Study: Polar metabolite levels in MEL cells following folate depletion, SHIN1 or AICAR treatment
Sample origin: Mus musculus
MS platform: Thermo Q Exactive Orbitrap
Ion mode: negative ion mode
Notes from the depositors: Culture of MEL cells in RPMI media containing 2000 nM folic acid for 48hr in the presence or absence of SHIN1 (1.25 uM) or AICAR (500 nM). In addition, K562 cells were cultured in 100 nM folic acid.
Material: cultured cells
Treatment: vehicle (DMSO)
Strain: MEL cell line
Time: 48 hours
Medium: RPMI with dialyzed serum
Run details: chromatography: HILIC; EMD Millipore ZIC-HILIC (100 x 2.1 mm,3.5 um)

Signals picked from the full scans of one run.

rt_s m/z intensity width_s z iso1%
210 152.980 8.4e5 23 - -
210 405.028 8.0e5 21 - -
210 87.009 4.7e5 28 - -
210 306.088 4.4e5 14 - -
210 213.001 3.8e5 20 - -
210 127.999 3.3e5 28 - -
210 107.061 2.8e5 14 - -
210 242.078 2.7e5 16 - -
210 247.026 2.2e5 14 - -
210 82.030 2.2e5 33 - -
210 349.058 2.2e5 36 - -
210 209.061 2.1e5 27 - -
210 129.055 2.0e5 43 - -
210 270.073 1.9e5 26 - -
210 407.099 1.9e5 20 - -
210 277.073 1.6e5 19 - -
210 218.030 1.3e5 34 - -
210 168.999 1.3e5 14 - -
210 194.996 8.9e4 7 - -
210 135.945 6.7e4 104 - -
212 230.066 6.4e5 14 1 12
212 173.056 2.6e5 20 - -
212 273.072 2.4e5 16 - -
212 203.009 2.3e5 9 - -
212 427.069 2.1e5 14 1 42
212 300.072 1.9e5 47 - -
212 193.024 1.8e5 24 - -
212 217.035 1.8e5 33 - -
212 201.051 1.4e5 23 - -
212 402.107 1.2e5 20 - -
212 187.072 1.2e5 49 - -
212 165.030 1.1e5 20 - -
212 475.072 9.8e4 17 - -
212 268.046 7.4e4 23 - -
212 125.072 7.0e4 17 - -
213 182.046 9.9e5 14 1 12
213 202.035 8.9e5 21 1 10
213 169.025 5.0e5 13 - -
213 87.045 4.8e5 20 - -
213 265.035 2.0e5 24 - -
213 105.046 9.0e4 11 - -
213 419.094 7.6e4 14 - -
214 408.095 7.8e5 20 - -
214 212.056 7.0e5 21 - -
214 373.041 6.2e5 19 - -
214 275.040 5.3e5 30 1 13
214 378.073 4.6e5 14 - -
214 411.041 1.9e5 18 - -
214 254.030 1.8e5 20 - -
214 96.993 1.8e5 17 - -
214 361.058 1.5e5 10 - -
214 122.024 1.4e5 28 - -
214 317.015 1.3e5 23 - -
214 491.084 1.2e5 20 - -
214 423.058 9.7e4 14 - -
214 305.068 9.1e4 13 - -
214 393.030 8.7e4 20 - -
214 413.101 8.6e4 16 - -
214 149.981 8.2e4 21 - -
214 108.033 7.8e4 10 - -
214 143.071 7.3e4 9 - -
214 125.900 7.1e4 29 - -
216 269.030 9.8e5 24 - -
216 133.041 7.8e5 19 - -
216 179.994 3.9e5 17 - -
216 333.046 3.7e5 29 - -
216 126.019 3.5e5 70 - -
216 108.009 2.8e5 17 - -
216 502.100 1.9e5 11 - -
216 426.051 1.8e5 14 - -
216 93.046 1.3e5 19 - -
216 437.020 9.9e4 33 - -
216 403.032 8.4e4 14 - -
216 325.020 7.7e4 20 - -
216 147.066 7.6e4 20 - -
216 98.001 7.5e4 13 - -
216 105.936 7.2e4 64 - -
217 243.062 2.8e5 36 - -
217 406.067 1.4e5 16 - -
217 126.039 8.8e4 33 - -
217 168.050 8.4e4 33 - -
217 413.057 7.9e4 23 - -
217 435.039 7.3e4 13 - -
219 407.063 5.1e5 16 1 15
219 203.029 2.8e5 20 - -
219 425.076 1.9e5 19 - -
219 436.089 1.6e5 20 - -
219 545.077 1.5e5 24 - -
219 122.044 1.5e5 19 - -
219 151.999 1.4e5 27 - -
219 355.052 9.1e4 13 - -
220 407.046 8.3e5 17 1 18
220 335.080 6.5e5 27 1 22
220 184.025 2.4e5 64 - -
220 203.028 2.2e5 23 - -
220 200.056 2.1e5 30 - -
220 337.041 1.4e5 17 - -
220 320.062 1.3e5 33 - -
220 315.083 8.1e4 61 - -
222 81.046 8.9e5 14 - -
222 392.083 3.7e5 47 - -
222 458.078 2.4e5 19 - -
222 115.051 1.5e5 14 - -
222 270.033 1.4e5 16 - -
222 260.077 1.2e5 36 - -
223 266.015 5.1e5 19 - -
223 168.066 3.8e5 13 - -
223 393.049 3.6e5 30 1 19
223 229.035 2.5e5 20 - -
223 115.076 2.1e5 13 - -
223 189.040 1.8e5 49 - -
223 123.902 1.8e5 29 - -
223 203.035 1.4e5 9 - -
223 282.010 1.3e5 17 - -
223 409.062 9.3e4 14 - -
223 327.035 7.3e4 24 - -
223 80.012 7.2e4 27 - -
223 306.054 6.9e4 27 - -
224 459.062 2.8e5 17 - -
224 300.020 1.8e5 16 - -
224 284.077 1.7e5 31 - -
226 159.066 1.2e5 13 - -
226 454.083 9.9e4 21 - -
226 249.025 8.7e4 44 - -
226 150.056 6.9e4 9 - -
226 255.088 6.9e4 21 - -
227 305.051 5.0e5 33 - -
227 154.062 4.8e5 31 - -
227 96.977 2.6e5 182 - -
227 284.041 2.4e5 34 - -
227 389.036 1.6e5 14 - -
229 101.024 5.9e5 14 - -
229 289.020 5.4e5 23 1 13
229 76.970 4.7e5 148 - -
229 251.060 2.1e5 31 - -
229 166.051 2.0e5 16 - -
229 133.992 1.9e5 19 - -
229 457.062 1.7e5 20 - -
229 128.017 1.4e5 29 - -
229 158.028 1.4e5 30 - -
229 365.053 8.3e4 17 - -
229 87.020 7.1e4 11 - -
230 73.029 1.9e5 14 - -
230 184.061 1.9e5 20 - -
232 349.041 8.6e4 20 - -
232 359.042 7.7e4 10 - -
232 145.050 6.9e4 37 - -
233 313.067 6.9e5 36 1 13
233 193.062 3.2e5 21 - -
233 209.056 1.8e5 30 - -
233 182.009 1.6e5 27 - -
233 271.045 9.1e4 40 - -
233 255.014 8.1e4 21 - -
233 127.040 8.0e4 24 - -
234 226.047 5.2e5 31 - -
234 237.049 4.2e5 17 - -
234 445.090 3.9e5 17 1 25
234 124.988 1.6e5 23 - -
234 474.117 1.2e5 14 - -
234 216.064 8.0e4 17 - -
236 228.051 4.1e5 26 - -
236 137.035 3.1e5 23 - -
236 444.094 1.3e5 16 - -
236 307.067 6.8e4 43 - -
237 281.077 1.6e5 43 - -
237 437.105 1.4e5 17 - -
237 436.121 1.3e5 14 - -
237 387.085 1.0e5 14 - -
237 213.088 9.4e4 27 - -
237 243.050 8.3e4 36 - -
237 257.077 6.8e4 33 - -
239 186.012 7.1e5 21 1 18
239 199.036 3.0e5 31 - -
239 210.040 2.6e5 23 - -
239 371.047 8.3e4 13 - -
240 287.040 8.9e5 34 1 13
240 351.057 2.6e5 33 - -
240 245.077 2.3e5 23 - -
240 129.030 1.9e5 24 - -
240 145.033 1.7e5 33 - -
240 276.072 1.3e5 41 - -
240 261.061 1.1e5 36 - -
242 112.004 7.2e5 53 - -
242 197.020 3.8e5 37 - -
242 124.004 1.1e5 19 - -
242 394.063 1.1e5 31 - -
242 196.025 1.0e5 49 - -
242 391.070 7.4e4 14 - -
243 289.056 2.7e5 43 - -
243 255.062 2.0e5 47 - -
243 269.077 9.7e4 31 - -
244 199.025 4.5e5 31 - -
244 115.040 3.0e5 30 - -
244 133.050 1.5e5 27 - -
244 182.057 1.2e5 33 - -
244 102.019 9.2e4 33 - -
244 404.064 7.9e4 11 - -
244 225.040 7.5e4 26 - -
246 287.004 1.0e6 31 - -
246 314.051 8.1e5 29 1 16
